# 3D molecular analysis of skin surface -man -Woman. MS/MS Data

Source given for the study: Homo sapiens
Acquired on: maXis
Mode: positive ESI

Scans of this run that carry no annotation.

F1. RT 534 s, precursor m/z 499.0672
abundant:
158.960; 165.015; 226.953; 243.120
less abundant:
78.069; 295.039; 333.117; 359.028; 362.924; 364.930; 366.030; 409.140; 496.771; 497.232; 497.334; 497.383

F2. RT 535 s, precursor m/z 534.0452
abundant:
305.900; 466.830; 531.396; 532.353
less abundant:
83.919; 264.921; 270.971; 315.019; 317.096; 329.344; 330.989; 335.005; 338.965; 357.891; 364.201; 396.896; 398.917; 430.906; 463.144; 464.254; 474.427; 531.282; 531.356; 531.879; 532.301; 532.397

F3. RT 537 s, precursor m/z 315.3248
abundant:
110.043; 134.998; 177.023; 185.116; 208.163; 247.311; 250.138; 271.189; 272.988; 273.103; 277.782; 288.074; 302.270; 313.210; 313.816
less abundant:
108.939; 153.033; 312.059

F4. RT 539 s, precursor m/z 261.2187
abundant:
131.124; 180.928; 183.135; 199.134; 208.129; 220.115; 259.103; 259.172
less abundant:
83.077; 259.076

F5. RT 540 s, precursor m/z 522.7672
abundant:
226.954; 251.721; 260.015; 270.317; 270.970; 298.342; 316.009; 317.004; 341.207; 353.126; 362.926; 384.305; 385.906; 388.851; 409.929; 456.935; 457.220; 466.005; 490.806; 495.791; 519.375; 521.135; 521.181; 521.250
less abundant:
261.143; 271.324; 370.915; 514.976

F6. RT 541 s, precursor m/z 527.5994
abundant:
525.288
less abundant:
207.956; 221.937; 260.859; 271.006; 273.824; 280.985; 302.946; 306.255; 323.187; 326.321; 329.120; 391.216; 391.917; 400.918; 436.912; 456.832; 459.371; 474.319; 479.167; 483.358; 520.064; 524.595; 524.666; 525.355; 525.400
low abundance:
380.227; 433.343

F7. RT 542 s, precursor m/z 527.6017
abundant:
525.284
less abundant:
113.133; 134.997; 184.886; 186.883; 201.036; 221.872; 226.948; 255.269; 256.966; 263.711; 265.962; 270.980; 304.669; 320.884; 381.836; 400.894; 410.925; 467.931; 479.459; 489.498; 495.335; 515.139; 524.605; 525.225; 525.341; 525.838
low abundance:
290.789

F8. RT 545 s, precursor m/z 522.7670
abundant:
198.227; 206.987; 270.316; 298.351; 320.859; 371.229; 479.389; 505.438; 520.305; 521.168
less abundant:
162.989; 209.209; 268.294; 269.315; 271.323; 291.016; 323.681; 378.348; 381.147; 387.341; 389.027; 411.098; 456.819; 478.893; 489.295; 496.970; 507.413; 518.631

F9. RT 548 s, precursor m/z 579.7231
abundant:
226.957; 265.991; 270.983; 296.329; 309.110; 309.995; 310.921; 314.997; 327.389; 333.208; 379.917; 391.110; 439.269; 447.056; 447.894; 483.235; 513.617; 514.966; 535.233; 537.528; 568.649; 576.434; 576.649; 576.921; 577.528; 577.839; 578.131; 579.722

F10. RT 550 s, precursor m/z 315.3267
abundant:
87.889; 128.833; 192.926; 271.891; 273.850; 274.100; 281.259; 285.241; 296.151; 312.365; 313.208; 313.678
less abundant:
162.180

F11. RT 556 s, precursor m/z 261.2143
abundant:
89.917; 163.971; 203.098; 259.117; 259.293
less abundant:
122.025; 136.990; 257.030; 258.778; 258.861; 259.082
low abundance:
131.026

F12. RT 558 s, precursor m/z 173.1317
abundant:
158.096; 169.086; 171.134
